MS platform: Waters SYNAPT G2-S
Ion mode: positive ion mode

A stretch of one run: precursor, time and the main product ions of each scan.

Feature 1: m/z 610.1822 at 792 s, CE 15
strong (>30%): 356.0702 355.0683 281.0495 266.9985 221.0845
medium (5-30%): 610.1824 415.0338 402.9776 401.9873 400.9822 357.0683 326.9641 283.2647 282.0511 268.9973 268.0044 267.9963 265.0193 227.2004 207.0354 147.0664 73.0465

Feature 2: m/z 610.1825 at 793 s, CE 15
strong (>30%): 356.0689 355.0690 281.0502 266.9985 221.0831
medium (5-30%): 610.1798 415.0316 402.9755 401.9855 400.9840 357.0659 326.9637 283.0482 282.0512 268.9951 267.9985 250.9675 222.0852 207.0344 147.0662 73.0465
weak (<5%): 384.9530

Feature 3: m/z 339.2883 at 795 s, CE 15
strong (>30%): 339.2928 339.2849 323.2507 299.9559 259.1467 247.2364 177.1250 160.9720 135.1150 129.1283 107.0860 96.0551 55.0530
medium (5-30%): 324.2968 322.3082 282.1197 203.0781 186.1033 155.9860 106.0667 81.0446 79.0531

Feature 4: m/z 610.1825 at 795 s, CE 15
strong (>30%): 356.0688 355.0692 266.9979 221.0843
medium (5-30%): 610.1807 415.0345 401.9890 400.9837 357.0673 326.9651 282.0505 281.0523 281.0467 269.0006 267.9999 250.9653 222.0906 222.0822 207.0315 147.0661 73.0469
weak (<5%): 283.0474

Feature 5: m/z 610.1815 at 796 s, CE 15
strong (>30%): 400.9836 356.0696 355.0685 281.0497 266.9980 221.0851
medium (5-30%): 610.1820 415.0356 402.9865 401.9846 357.0716 357.0627 326.9662 326.9572 283.0475 282.0519 268.9954 267.9993 250.9671 147.0651 73.0467
weak (<5%): 384.9543

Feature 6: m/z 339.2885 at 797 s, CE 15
strong (>30%): 339.2905 339.2834 273.0687 253.0849 243.2063 233.7613 223.1416 217.1315 176.8791 170.0711 117.0460 93.0708
medium (5-30%): 315.2221 303.2162 293.1859 276.7605 242.1352 215.0764 188.0284 145.0755 136.0769 122.1050

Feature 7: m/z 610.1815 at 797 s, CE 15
strong (>30%): 356.0687 355.0684 281.0502 266.9983 221.0830
medium (5-30%): 610.1837 415.0365 402.9873 400.9847 357.0645 326.9616 282.0545 267.9982 265.0175 222.0850 147.0658 73.0460
weak (<5%): 282.0472 268.9987 268.9915 250.9709 207.0288

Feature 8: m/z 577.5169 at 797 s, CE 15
strong (>30%): 577.5156
medium (5-30%): 109.1004 95.0873 81.0698
weak (<5%): 574.7482 458.6740 423.9711 403.9779 334.0597 313.2753 313.1703 297.2857 282.2726 281.0494 248.9890 221.0834 184.0163 163.1437 159.1150 149.1361 145.0649 135.1146

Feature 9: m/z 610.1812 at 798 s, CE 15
strong (>30%): 356.0692 355.0686 281.0500 266.9983 221.0832
medium (5-30%): 610.1829 415.0364 401.9829 400.9831 358.0688 357.0652 326.9673 283.2642 283.0471 282.0484 268.9960 267.9986 223.0812 222.0850 147.0659 73.0467
weak (<5%): 402.9796

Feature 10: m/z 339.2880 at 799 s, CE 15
strong (>30%): 339.2859 221.0608 201.0075 181.1529 153.0699 141.0658 140.8739 124.0776 121.1011 107.0824 91.0559
medium (5-30%): 323.1485 309.0670 301.2094 254.9789 224.1056 219.0985 218.1257 169.0777 149.1339 143.0830 93.0690

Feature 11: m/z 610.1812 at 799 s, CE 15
strong (>30%): 356.0697 355.0685 281.0502 266.9976 221.0849
medium (5-30%): 610.1826 415.0339 401.9865 400.9905 400.9824 357.0646 326.9657 283.0464 282.0506 268.9975 268.0035 267.9953 265.0189 223.0814 222.0816 147.0656 73.0465

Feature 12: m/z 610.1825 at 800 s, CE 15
strong (>30%): 356.0703 355.0696 281.0510 266.9982 221.0842
medium (5-30%): 610.1812 415.0376 400.9826 384.9549 357.0659 326.9653 283.2627 283.0544 282.0511 268.9962 267.9962 222.0842 147.0660 73.0465
weak (<5%): 313.2809 283.0443 223.0878

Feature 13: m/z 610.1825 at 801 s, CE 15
strong (>30%): 355.0682 281.0495 266.9983 221.0831
medium (5-30%): 610.1852 415.0329 400.9824 357.0677 357.0612 356.0674 327.9633 326.9638 282.0530 268.9952 267.9966 147.0651 73.0472
weak (<5%): 489.0524 401.9854 283.0503 207.0318 149.0441

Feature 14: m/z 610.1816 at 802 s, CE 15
strong (>30%): 355.0687 281.0505 266.9985 221.0833
medium (5-30%): 610.1808 401.9804 400.9846 384.9489 358.0626 357.0691 356.0692 326.9651 283.0481 282.0524 268.9956 267.9979 222.0846 147.0655 73.0465
weak (<5%): 415.0354 402.9839 147.0694

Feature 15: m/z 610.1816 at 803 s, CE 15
strong (>30%): 356.0686 355.0692 281.0511 266.9986
medium (5-30%): 610.1889 610.1763 557.6351 415.0366 401.9799 400.9833 357.0664 326.9658 283.0504 282.0529 268.0003 265.0208 223.0794 222.0825 221.0837 149.0448 147.0642 73.0466

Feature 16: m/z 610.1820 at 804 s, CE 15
strong (>30%): 356.0678 355.0695 281.0504 266.9983 221.0843
medium (5-30%): 610.1779 402.9805 401.9839 400.9831 357.0670 326.9635 283.0458 282.0523 268.9948 267.9995 265.0201 222.0844 147.0650 73.0475
weak (<5%): 384.9528 223.0796 207.0323

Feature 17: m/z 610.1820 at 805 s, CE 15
strong (>30%): 356.0693 355.0691 281.0498 266.9981 221.0842
medium (5-30%): 610.1840 400.9830 357.0674 326.9646 282.0506 268.9956 268.0032 267.9965 223.0822 222.0826 207.0316 147.0655 73.0473
weak (<5%): 415.0323 401.9845 250.9686 149.0437

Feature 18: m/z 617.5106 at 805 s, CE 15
strong (>30%): 617.5098 264.2674
medium (5-30%): 600.6064 282.2779 265.2703 252.2681 250.2523
weak (<5%): 600.4985 599.5071 525.4656 339.2901 283.2766 277.2129 251.2565 249.1122 121.1027 91.0549

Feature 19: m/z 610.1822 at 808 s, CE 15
strong (>30%): 356.0690 355.0698 281.0495 266.9977 221.0832
medium (5-30%): 610.1755 402.9778 401.9821 400.9827 358.0626 357.0671 326.9678 283.0500 282.0511 268.9971 267.9996 265.0185 222.0837 207.0313 149.0451 147.0649 73.0458

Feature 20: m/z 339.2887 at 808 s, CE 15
strong (>30%): 339.2910 271.8817 265.2489 259.8624 259.1748 240.0688 212.0820 177.1638 163.1465 158.9972 147.0636 137.9727 136.0888 124.0769 109.1021 107.1227 107.0897 107.0847 95.0850 95.0488 94.0543 93.0697

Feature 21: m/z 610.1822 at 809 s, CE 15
strong (>30%): 356.0700 355.0677 281.0506 266.9989 221.0835
medium (5-30%): 610.1779 401.9828 400.9822 358.0661 357.0672 326.9662 282.0496 268.9947 267.9964 147.0649 73.0470
weak (<5%): 415.0403 402.9778 283.0508 222.0830 149.0438 148.0660

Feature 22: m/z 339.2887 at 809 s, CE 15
strong (>30%): 339.2915 204.9011 192.1235 190.1595 156.0941 143.1409 121.1000 118.0655 83.0492 81.0709 78.0392 69.0692
medium (5-30%): 266.9985 257.1310 248.2512 243.0513 227.1026 195.1464 191.1793 190.0978 140.8749 68.0549

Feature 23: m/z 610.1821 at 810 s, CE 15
strong (>30%): 356.0706 355.0688 281.0504 266.9985 221.0833
medium (5-30%): 610.1807 415.0285 401.9848 400.9839 357.0658 326.9648 268.9973 267.9983 265.0205 250.9666 223.0815 222.0818 207.0320 148.0659 147.0657 73.0462
weak (<5%): 402.9814

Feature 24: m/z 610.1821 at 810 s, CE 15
strong (>30%): 356.0690 355.0685 281.0502 266.9974 221.0837
medium (5-30%): 610.1806 415.0432 402.9823 401.9829 400.9828 357.0693 357.0610 326.9667 282.0504 268.9943 267.9987 222.0825 207.0312 147.0669 147.0624 73.0467
weak (<5%): 265.0196

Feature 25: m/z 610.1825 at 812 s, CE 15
strong (>30%): 355.0687 281.0509 266.9983 221.0835
medium (5-30%): 610.1801 415.0366 400.9820 384.9539 358.0699 357.0655 356.0758 356.0681 326.9658 283.0462 282.0473 268.9937 267.9985 265.0207 222.0856 207.0320 147.0668 73.0466

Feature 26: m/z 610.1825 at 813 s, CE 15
strong (>30%): 356.0685 355.0691 281.0500 266.9980 221.0841
medium (5-30%): 610.1798 402.9778 401.9836 400.9824 358.0642 357.0682 326.9627 282.0508 268.9951 267.9998 265.0196 222.0838 207.0303 147.0663 73.0461
weak (<5%): 577.1212 223.0871

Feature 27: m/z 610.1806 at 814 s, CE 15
strong (>30%): 356.0695 355.0692 281.0500 266.9982 221.0842
medium (5-30%): 610.1836 415.0342 402.9807 401.9814 400.9824 357.0685 327.9670 326.9624 282.0506 268.9955 268.0027 267.9969 250.9662 222.0847 207.0327 147.0655 73.0470

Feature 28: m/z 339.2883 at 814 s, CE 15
strong (>30%): 339.2927 325.2083 297.8924 260.8786 242.1418 237.1688 236.9533 202.1379 193.1316 192.0402 189.0998 169.8692 141.0909 125.0958 122.1019 120.0526 114.0912 111.0774 111.0443 107.0843 95.0829 75.0712

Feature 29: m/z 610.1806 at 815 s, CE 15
strong (>30%): 355.0692 281.0508 266.9982 221.0838
medium (5-30%): 610.1798 415.0330 400.9835 358.0638 357.0652 356.0698 326.9642 283.0502 282.0498 268.9946 267.9998 250.9662 223.0799 222.0840 147.0656 73.0461
weak (<5%): 265.0187 149.0436

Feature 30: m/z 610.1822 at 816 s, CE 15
strong (>30%): 356.0677 355.0692 281.0500 266.9980 221.0834
medium (5-30%): 610.1807 415.0347 402.9770 400.9829 357.0667 326.9647 283.0450 282.0497 268.9940 267.9991 265.0177 250.9663 223.0821 222.0861 207.0326 147.0652 73.0466

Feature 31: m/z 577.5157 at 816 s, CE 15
strong (>30%): 577.5167
weak (<5%): 569.8889 547.9866 513.3280 495.4164 440.3343 356.0696 355.0707 297.2777 282.0457 281.0496 268.0012 267.0031 255.2335 247.2430 192.0422 190.1307 163.0009 140.1131 95.0854 93.0690 69.0686

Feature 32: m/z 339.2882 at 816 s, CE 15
strong (>30%): 339.2874
medium (5-30%): 320.1734 298.2461 298.2058 254.8895 239.0709 214.8938 210.1283 202.0836 190.0809 183.0905 177.1641 164.1192 163.1488 157.9785 153.0665 135.1146 117.0541 93.0693 81.0699 81.0666 67.0536

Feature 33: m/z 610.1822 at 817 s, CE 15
strong (>30%): 356.0685 355.0693 281.0497 266.9983 221.0843
medium (5-30%): 610.1830 415.0338 401.9847 400.9829 357.0666 326.9659 282.0489 268.9957 267.9993 223.0792 222.0861 147.0654 73.0470
weak (<5%): 384.9492 250.9704 149.0452 148.0674

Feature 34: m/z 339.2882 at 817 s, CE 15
strong (>30%): 339.2886 188.0941
medium (5-30%): 325.2147 324.3265 293.2338 285.2735 266.9949 247.2440 233.1343 225.1608 223.1480 212.0898 185.0923 184.0872 182.0929 181.0764 109.1010 108.0659 97.1033 96.0895 83.0627 68.0585

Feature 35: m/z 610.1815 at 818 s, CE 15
strong (>30%): 356.0689 355.0692 281.0513 266.9979 221.0837
medium (5-30%): 610.1821 402.9838 401.9860 400.9835 357.0679 326.9634 283.0497 282.0504 268.9988 267.9986 265.0177 223.0797 222.0840 207.0309 147.0652 73.0471
weak (<5%): 415.0315

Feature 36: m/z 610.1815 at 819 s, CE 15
strong (>30%): 356.0684 355.0687 281.0499 266.9974 221.0842
medium (5-30%): 610.1823 401.9840 400.9825 357.0660 326.9651 282.0515 268.9952 267.9987 222.0843 207.0323 147.0648 73.0466
weak (<5%): 402.9769 265.0170 250.9671 223.0798 149.0413

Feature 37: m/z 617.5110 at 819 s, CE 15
strong (>30%): 617.5106 264.2678
medium (5-30%): 600.6046 282.2784 265.2719 252.2703 250.2504
weak (<5%): 601.6049 401.3420 354.3727 340.2898 305.2466 280.2666 251.2561 249.1100 249.1038 133.1013

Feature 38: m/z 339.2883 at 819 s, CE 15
strong (>30%): 339.2873 200.0558 93.0699
medium (5-30%): 333.8117 321.2734 304.3043 302.1709 282.0030 275.2104 273.1314 256.1793 250.9690 157.0841 144.0795 133.1029 132.0414 121.0992 112.0762 107.0850 97.0627 83.0480 67.0543

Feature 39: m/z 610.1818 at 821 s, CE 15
strong (>30%): 355.0682 281.0496 266.9984 221.0834
medium (5-30%): 610.1821 401.9802 400.9779 357.0659 356.0701 326.9630 283.0481 282.0515 268.9949 267.9998 222.0844 207.0316 147.0652 73.0465
weak (<5%): 415.0352 400.9870 265.0155 250.9671

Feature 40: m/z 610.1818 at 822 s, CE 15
strong (>30%): 356.0686 355.0684 281.0497 266.9983 221.0839
medium (5-30%): 610.1764 415.0359 401.9814 400.9827 357.0671 326.9648 283.0473 282.0507 268.9977 267.9975 207.0335 147.0652 73.0468
weak (<5%): 610.1885 358.0627 265.0172 149.0441

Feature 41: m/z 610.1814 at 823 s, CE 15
strong (>30%): 355.0682 281.0495 266.9978 221.0836
medium (5-30%): 610.1844 400.9814 357.0659 356.0690 326.9669 326.9584 283.0504 282.0500 268.9948 267.9980 222.0852 147.0645 73.0465
weak (<5%): 489.0485 415.0341 358.0695 250.9651 148.0680

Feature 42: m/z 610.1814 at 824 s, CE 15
strong (>30%): 356.0686 355.0683 281.0506 266.9980 221.0840
medium (5-30%): 610.1801 400.9824 357.0662 326.9623 283.0469 282.0510 268.9938 267.9990 222.0823 147.0654
weak (<5%): 415.0361 402.9767 401.9850 358.0641 265.0182 223.0779 73.0478

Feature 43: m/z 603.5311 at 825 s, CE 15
strong (>30%): 603.5339
medium (5-30%): 266.2739 264.2673 95.0854
weak (<5%): 592.7892 530.3017 513.3738 404.7777 315.2711 293.2192 293.2092 265.2683 265.2547 252.2708 247.2366 149.1351 131.0880 123.1194 113.0600 93.0694 91.0554 69.0695

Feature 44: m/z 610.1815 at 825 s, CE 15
strong (>30%): 356.0690 355.0687 281.0495 266.9978 221.0840
medium (5-30%): 610.1811 415.0334 401.9808 400.9841 357.0674 357.0602 326.9672 283.0480 282.0515 268.9952 267.9977 250.9681 248.9845 223.0819 222.0846 147.0665 73.0468

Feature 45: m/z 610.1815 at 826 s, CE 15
strong (>30%): 356.0697 355.0679 281.0502 266.9976 221.0835
medium (5-30%): 610.1815 415.0351 401.9790 400.9846 358.0666 357.0740 357.0629 282.0499 268.9965 267.9979 250.9670 222.0864 207.0311 147.0655 73.0464
weak (<5%): 416.0370 326.9669

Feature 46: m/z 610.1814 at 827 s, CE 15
strong (>30%): 356.0687 355.0686 281.0498 266.9981 221.0833
medium (5-30%): 610.1810 415.0339 402.9795 401.9840 400.9825 357.0662 326.9664 283.0455 282.0503 268.9933 267.9984 222.0840 147.0659 73.0469
weak (<5%): 358.0647 265.0217 223.0829

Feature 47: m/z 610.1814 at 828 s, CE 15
strong (>30%): 356.0686 355.0683 281.0501 266.9980
medium (5-30%): 610.1853 402.9784 401.9831 400.9837 384.9536 357.0652 326.9644 282.0506 268.9950 267.9983 221.0825 207.0317 147.0654 73.0469
weak (<5%): 416.0376 313.2741 223.0817 208.0303

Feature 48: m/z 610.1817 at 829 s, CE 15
strong (>30%): 356.0691 355.0688 281.0497 266.9983 221.0836
medium (5-30%): 610.1841 401.9805 400.9814 357.0667 326.9641 285.0101 283.0473 282.0512 268.9979 267.9988 222.0849 147.0651 73.0472
weak (<5%): 402.9777 371.0963 223.0792 207.0316

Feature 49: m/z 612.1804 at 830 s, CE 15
strong (>30%): 612.1818 358.0686 357.0661 356.0697 355.0695 282.0519 281.0493 268.9956 267.9987 266.9980 227.1983 221.0850 147.0665 73.0464
medium (5-30%): 402.9814 401.9884 400.9820 283.0438 223.0859 222.0849 149.0597 148.0676

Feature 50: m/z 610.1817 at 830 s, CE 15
strong (>30%): 356.0695 355.0688 281.0506 266.9974 221.0832
medium (5-30%): 610.1791 415.0338 402.9783 401.9748 400.9835 357.0649 282.0526 267.9983 265.0173 147.0652 73.0465
weak (<5%): 326.9673 283.0502 268.9957 251.9660 250.9655 149.0441

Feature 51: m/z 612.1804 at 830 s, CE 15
strong (>30%): 612.1753 357.0690 357.0606 356.0695 355.0680 283.0464 282.0496 281.0511 266.9969 221.0832 147.0649 73.0472
medium (5-30%): 401.9797 400.9854 359.0665 358.0626 283.0538 268.9981 268.9921 267.9980 227.2000 222.0859

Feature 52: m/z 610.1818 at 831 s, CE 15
strong (>30%): 356.0686 355.0689 281.0504 266.9983 221.0836
medium (5-30%): 610.1802 415.0361 401.9877 400.9835 357.0668 326.9656 283.0458 282.0506 267.9975 265.0170 221.0882 149.0460 147.0659 73.0467
weak (<5%): 358.0697 268.9986 222.0826

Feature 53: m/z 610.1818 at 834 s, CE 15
strong (>30%): 356.0676 355.0682 281.0494 266.9982
medium (5-30%): 610.1849 401.9826 400.9833 357.0662 282.0499 268.9960 267.9976 223.0802 221.0836 147.0661 73.0469
weak (<5%): 402.9758 326.9677 265.0209 250.9713 207.0329 149.0433 148.0660

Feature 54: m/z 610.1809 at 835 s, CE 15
strong (>30%): 356.0694 355.0685 281.0491 266.9985 221.0835
medium (5-30%): 610.1778 415.0376 401.9847 400.9839 357.0683 326.9675 283.0501 282.0508 268.9964 267.9980 222.0857 207.0346 147.0659 73.0466
weak (<5%): 326.9595 265.0176 250.9686

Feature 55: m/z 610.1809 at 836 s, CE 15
strong (>30%): 355.0681 281.0504 266.9980 221.0838
medium (5-30%): 610.1836 401.9834 400.9825 357.0753 357.0654 356.0691 326.9634 283.0466 282.0539 268.9962 267.9976 222.0818 147.0647 73.0466
weak (<5%): 358.0683 282.0477 250.9678 207.0315

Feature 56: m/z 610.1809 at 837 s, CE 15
strong (>30%): 356.0691 355.0689 281.0508 266.9984 221.0827
medium (5-30%): 610.1808 415.0332 402.9812 401.9856 400.9840 357.0661 283.0475 282.0503 268.9993 268.9918 267.9971 265.0175 222.0869 222.0793 207.0313 147.0654 73.0467

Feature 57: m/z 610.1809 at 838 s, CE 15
strong (>30%): 355.0686 281.0498 266.9988 221.0827
medium (5-30%): 610.1832 415.0362 401.9810 400.9828 357.0708 357.0609 356.0685 326.9641 283.0494 282.0514 267.9983 223.0836 222.0850 207.0307 147.0650 73.0470
weak (<5%): 402.9843 268.9978

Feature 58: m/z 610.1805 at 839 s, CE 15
strong (>30%): 356.0675 355.0678 281.0500 266.9983 221.0832
medium (5-30%): 610.1791 415.0350 401.9854 400.9834 357.0659 326.9660 283.0482 282.0529 268.9963 267.9994 265.0190 147.0655 73.0469
weak (<5%): 489.0581 250.9687 222.0854 207.0319

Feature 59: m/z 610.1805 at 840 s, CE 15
strong (>30%): 356.0690 355.0683 281.0497 266.9984 221.0833
medium (5-30%): 610.1780 416.0354 402.9818 401.9827 400.9810 357.0665 326.9662 283.0452 282.0499 268.9951 267.9976 222.0838 147.0651 73.0455
weak (<5%): 401.9926 207.0301 148.0648

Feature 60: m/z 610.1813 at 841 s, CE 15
strong (>30%): 357.0659 356.0697 355.0681 281.0506 266.9984 221.0832
medium (5-30%): 610.1860 610.1755 415.0361 402.9794 400.9826 326.9650 282.0503 268.9953 267.9984 265.0200 250.9677 223.0807 222.0845 207.0317 147.0650 73.0468

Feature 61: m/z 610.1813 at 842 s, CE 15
strong (>30%): 356.0677 355.0681 281.0495 266.9977 221.0829
medium (5-30%): 610.1791 415.0296 402.9770 401.9840 400.9827 357.0675 283.0509 282.0481 268.9937 267.9998 222.0843 147.0654 73.0467
weak (<5%): 326.9675 265.0175 250.9685 223.0828

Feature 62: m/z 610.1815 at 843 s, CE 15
strong (>30%): 356.0679 355.0686 281.0506 266.9980 221.0829
medium (5-30%): 610.1788 415.0384 402.9819 401.9846 400.9872 400.9802 357.0666 326.9637 283.0474 282.0487 267.9983 222.0845 221.0884 207.0303 147.0655 73.0468
weak (<5%): 417.0314

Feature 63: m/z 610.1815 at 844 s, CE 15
strong (>30%): 356.0683 355.0686 281.0511 266.9978 221.0839
medium (5-30%): 610.1807 415.0337 401.9830 400.9829 357.0670 326.9615 283.0492 282.0514 268.9927 267.9990 265.0204 250.9658 222.0849 147.0648 73.0470
weak (<5%): 402.9760 227.2025
